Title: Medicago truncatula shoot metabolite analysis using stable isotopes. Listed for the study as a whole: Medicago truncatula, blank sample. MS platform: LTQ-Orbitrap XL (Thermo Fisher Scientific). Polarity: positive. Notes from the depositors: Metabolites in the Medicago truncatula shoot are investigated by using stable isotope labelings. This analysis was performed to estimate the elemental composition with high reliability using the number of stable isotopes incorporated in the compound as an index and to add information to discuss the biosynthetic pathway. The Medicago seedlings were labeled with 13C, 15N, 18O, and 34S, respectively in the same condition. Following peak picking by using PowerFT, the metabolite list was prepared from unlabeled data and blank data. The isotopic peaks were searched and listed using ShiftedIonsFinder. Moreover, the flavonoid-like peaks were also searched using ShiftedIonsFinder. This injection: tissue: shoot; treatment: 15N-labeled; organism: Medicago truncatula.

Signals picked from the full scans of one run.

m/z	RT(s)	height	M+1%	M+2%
607.334	1651	5.3e5	32	-
773.360	1651	4.0e5	38	-
540.266	1651	1.6e5	-	-
790.387	1651	1.3e5	-	-
1131.524	1651	1.2e5	61	-
629.316	1651	1.2e5	47	-
953.476	1651	1.1e5	-	-
769.163	1653	4.4e5	34	11
261.099	1653	3.0e5	24	-
113.096	1653	2.1e5	-	-
409.171	1653	1.6e5	-	-
521.192	1653	1.3e5	-	-
335.139	1655	5.7e5	19	-
303.113	1655	2.4e5	15	-
334.142	1655	1.9e5	-	-
333.145	1655	1.4e5	-	-
665.391	1657	3.7e5	39	-
974.497	1657	2.5e5	-	-
960.518	1657	1.8e5	49	-
733.350	1660	5.2e5	30	-
755.332	1660	4.5e5	35	-
829.459	1660	4.2e5	44	-
386.152	1660	1.9e5	-	-
571.297	1660	1.7e5	-	-
1191.582	1660	1.5e5	68	-
547.146	1662	7.5e5	27	-
1103.529	1662	3.1e5	50	18
595.203	1662	3.0e5	27	-
1235.571	1662	2.5e5	67	26
1120.556	1662	1.8e5	55	-
571.242	1662	1.6e5	62	-
971.487	1662	1.5e5	-	-
637.263	1662	1.5e5	82	-
612.230	1662	1.5e5	34	-
618.261	1662	1.1e5	-	-
678.262	1665	1.3e5	-	-
517.135	1667	6.6e5	25	-
811.412	1667	5.2e5	42	-
1108.487	1667	4.6e5	140	-
649.396	1667	4.2e5	35	-
661.359	1667	4.2e5	39	-
121.057	1667	3.4e5	-	-
615.354	1667	3.1e5	34	7
921.449	1667	2.7e5	59	14
781.438	1667	2.6e5	61	13
1134.571	1667	2.6e5	50	20
633.364	1667	2.2e5	40	-
122.949	1667	2.2e5	-	-
106.386	1667	2.0e5	-	-
121.169	1667	1.9e5	-	-
789.407	1667	1.8e5	47	-
485.327	1667	1.6e5	-	-
913.481	1667	1.6e5	51	-
635.380	1667	1.4e5	41	-
439.321	1667	1.2e5	30	-
123.061	1667	1.1e5	-	-
799.173	1669	2.6e5	-	-
651.411	1669	1.7e5	-	-
858.450	1672	3.9e5	49	-
863.405	1672	2.0e5	54	-
1131.524	1672	1.6e5	57	-
440.189	1672	1.3e5	-	-
589.323	1672	1.2e5	44	-
413.181	1672	1.1e5	-	-
943.492	1674	3.5e5	49	13
1097.516	1674	2.3e5	64	-
709.282	1674	1.6e5	-	-
708.288	1674	1.5e5	-	-
811.449	1674	1.4e5	-	-
1092.561	1677	6.4e5	56	19
514.287	1677	5.4e5	20	-
557.244	1677	5.2e5	57	-
451.218	1677	3.7e5	19	-
538.193	1677	3.0e5	-	-
361.150	1677	2.7e5	-	-
210.047	1677	2.3e5	-	-
521.166	1677	2.1e5	-	-
221.175	1677	2.0e5	-	-
395.155	1677	1.9e5	-	-
254.091	1677	1.5e5	18	-
503.156	1677	1.2e5	-	-
1089.550	1679	5.6e5	62	-
1119.560	1679	3.8e5	59	-
707.183	1679	1.8e5	-	-
287.237	1681	1.7e5	19	-
305.133	1681	1.6e5	42	-
296.128	1681	1.6e5	-	-
553.302	1683	6.0e5	33	4
305.248	1683	4.2e5	22	-
634.380	1683	3.3e5	-	-
323.259	1683	1.7e5	17	-
976.444	1685	7.9e5	101	-
633.365	1685	7.1e5	34	-
323.128	1685	6.7e5	24	-
781.438	1685	4.4e5	45	11
485.327	1685	3.6e5	32	-
106.386	1685	2.9e5	-	-
1002.529	1685	2.7e5	45	18
500.271	1685	2.5e5	-	-
1357.733	1685	2.3e5	94	32
439.322	1685	2.3e5	32	-
108.278	1685	2.2e5	-	-
666.241	1685	2.1e5	36	-
1435.703	1685	2.1e5	139	-
1016.508	1685	1.9e5	39	-
696.397	1685	1.8e5	41	-
1444.718	1685	1.5e5	91	-
643.349	1685	1.5e5	44	-
1297.155	1685	1.5e5	89	-
106.497	1685	1.4e5	-	-
939.460	1685	1.4e5	60	-
793.402	1685	1.3e5	45	-
505.227	1685	1.3e5	-	-
483.245	1685	1.3e5	-	-
649.396	1687	6.3e5	36	7
665.391	1687	4.4e5	35	8
635.380	1687	3.1e5	38	-
509.369	1687	2.3e5	26	-
1041.423	1687	2.0e5	58	-
681.270	1687	1.7e5	36	-
421.311	1687	1.6e5	33	-
279.108	1687	1.4e5	-	-
749.376	1689	1.4e5	-	-
542.282	1692	6.3e5	25	-
565.193	1692	2.9e5	27	-
547.237	1692	2.2e5	-	-
525.255	1692	2.2e5	-	-
961.521	1692	1.9e5	24	-
582.219	1692	1.4e5	-	-
282.105	1692	1.3e5	-	-
395.119	1692	1.3e5	-	-
526.741	1694	2.4e5	-	-
811.449	1694	2.3e5	44	-
1221.592	1694	2.0e5	73	25
995.484	1694	1.9e5	60	-
108.167	1694	1.9e5	-	-
965.473	1694	1.5e5	45	-
797.433	1694	1.4e5	48	-
491.223	1694	1.2e5	-	-
1106.539	1696	2.8e5	53	-
1089.513	1696	2.6e5	52	24
515.195	1696	1.7e5	28	-
584.747	1696	1.3e5	49	-
535.145	1698	1.3e5	-	-
512.210	1701	5.9e5	48	-
1007.447	1701	3.9e5	51	-
528.266	1701	2.1e5	-	-
109.496	1701	1.9e5	-	-
1089.549	1701	1.2e5	-	-
486.255	1703	4.1e5	23	-
957.507	1703	3.6e5	59	-
1263.602	1703	1.6e5	71	30
530.318	1705	2.9e5	20	-
708.345	1708	3.8e5	29	-
988.513	1708	3.4e5	60	-
809.433	1708	2.2e5	44	-
993.468	1708	1.6e5	52	-
673.308	1708	1.5e5	-	-
505.722	1708	1.3e5	-	-
713.300	1708	1.3e5	-	-
841.332	1710	4.4e5	40	-
429.152	1710	3.3e5	33	-
566.282	1710	1.6e5	24	-
505.226	1715	4.9e5	23	-
747.360	1715	4.5e5	45	-
337.129	1715	3.6e5	20	-
483.244	1715	3.0e5	20	-
465.234	1715	2.5e5	26	-
372.166	1715	2.1e5	-	-
355.139	1715	1.8e5	-	-
451.218	1715	1.4e5	-	-
307.103	1715	1.3e5	-	-
427.182	1715	1.2e5	-	-
409.171	1715	1.2e5	-	-
944.451	1717	3.8e5	46	-
765.371	1717	3.1e5	41	-
927.424	1717	2.1e5	50	-
949.406	1717	1.5e5	-	-
752.407	1717	1.4e5	38	-
552.209	1718	5.7e5	29	-
327.160	1718	3.8e5	20	-
456.208	1718	2.2e5	-	-
557.164	1718	2.0e5	-	-
1090.545	1718	1.2e5	62	23
976.404	1720	1.9e5	61	-
232.580	1720	1.7e5	-	-
447.172	1720	1.4e5	-	-
683.286	1720	1.4e5	-	-
661.288	1722	7.9e5	16	55
1089.473	1722	6.4e5	60	23
1088.475	1722	3.5e5	-	-
662.284	1722	2.9e5	-	-
1085.484	1722	2.0e5	73	59
664.261	1722	2.0e5	65	-
442.206	1722	1.9e5	-	-
633.250	1722	1.5e5	36	-
406.057	1722	1.2e5	-	-
354.140	1722	1.1e5	-	-
871.381	1724	7.9e5	40	12
353.145	1724	7.9e5	14	-
